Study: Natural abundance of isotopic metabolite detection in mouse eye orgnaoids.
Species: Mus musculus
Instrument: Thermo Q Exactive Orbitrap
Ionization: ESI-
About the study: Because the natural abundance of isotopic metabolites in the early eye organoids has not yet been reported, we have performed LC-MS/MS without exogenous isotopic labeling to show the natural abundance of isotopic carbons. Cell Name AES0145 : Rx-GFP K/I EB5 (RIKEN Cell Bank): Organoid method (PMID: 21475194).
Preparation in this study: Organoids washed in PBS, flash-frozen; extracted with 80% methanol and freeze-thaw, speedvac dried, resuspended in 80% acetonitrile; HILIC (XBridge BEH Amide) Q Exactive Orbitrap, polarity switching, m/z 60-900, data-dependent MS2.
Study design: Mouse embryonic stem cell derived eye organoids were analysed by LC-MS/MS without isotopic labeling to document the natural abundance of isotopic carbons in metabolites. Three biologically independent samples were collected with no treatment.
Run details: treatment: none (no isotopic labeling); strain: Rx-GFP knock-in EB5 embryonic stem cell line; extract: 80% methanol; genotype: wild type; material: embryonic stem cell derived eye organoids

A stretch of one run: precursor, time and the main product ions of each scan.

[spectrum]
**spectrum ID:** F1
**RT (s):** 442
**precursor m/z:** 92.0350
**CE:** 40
质荷比,相对强度
92.0351,1000
80.0838,13
54.0215,11
54.9135,11

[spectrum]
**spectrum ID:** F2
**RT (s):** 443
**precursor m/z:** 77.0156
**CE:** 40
质荷比,相对强度
77.0156,1000
74.9997,62
59.0136,16
55.3977,12
60.0662,12
59.0164,10

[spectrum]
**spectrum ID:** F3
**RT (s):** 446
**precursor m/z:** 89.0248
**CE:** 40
质荷比,相对强度
89.0248,1000
79.9303,28
71.7915,28
67.4748,27
79.9360,26
62.3049,24
68.5870,24
53.4067,22
50.6230,22
54.4206,21

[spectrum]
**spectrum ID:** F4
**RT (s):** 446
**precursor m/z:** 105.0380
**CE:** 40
质荷比,相对强度
76.0397,1000
61.0204,499
105.0382,422
60.0124,34
74.0248,29
98.1179,29
64.0568,25

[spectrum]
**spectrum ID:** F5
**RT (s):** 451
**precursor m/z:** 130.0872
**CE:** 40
质荷比,相对强度
130.0874,1000
88.0408,59

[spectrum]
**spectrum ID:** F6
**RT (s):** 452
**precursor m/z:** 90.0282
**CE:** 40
质荷比,相对强度
90.0283,1000
63.6670,19
53.8717,19
82.5060,18
52.3373,16
61.6955,16
56.1050,16
58.5883,16
62.4814,15

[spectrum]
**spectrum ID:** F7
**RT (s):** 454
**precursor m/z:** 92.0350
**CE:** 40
质荷比,相对强度
92.0351,1000
88.2429,15
72.5518,15
56.6136,14

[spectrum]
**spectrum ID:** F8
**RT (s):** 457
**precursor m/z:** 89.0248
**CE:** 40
质荷比,相对强度
89.0249,1000
87.0096,34
74.8516,24
78.8375,24
68.4847,22

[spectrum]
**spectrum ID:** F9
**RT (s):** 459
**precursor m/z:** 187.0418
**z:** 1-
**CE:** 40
质荷比,相对强度
187.0421,1000
115.0208,605
71.0139,33
89.0249,16
125.0971,13
59.0136,9
143.0530,8

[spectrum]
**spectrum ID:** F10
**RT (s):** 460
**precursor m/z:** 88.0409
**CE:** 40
质荷比,相对强度
88.0409,1000
71.0138,50
82.6150,12
62.7561,12
66.6702,11

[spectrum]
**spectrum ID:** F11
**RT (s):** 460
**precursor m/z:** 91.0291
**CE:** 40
质荷比,相对强度
91.0288,1000
61.5649,27
67.2479,27
51.6008,25
59.2913,23

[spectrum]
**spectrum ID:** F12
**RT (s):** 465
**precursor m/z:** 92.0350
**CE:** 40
质荷比,相对强度
92.0351,1000
66.2745,18
57.9126,18
62.1377,16
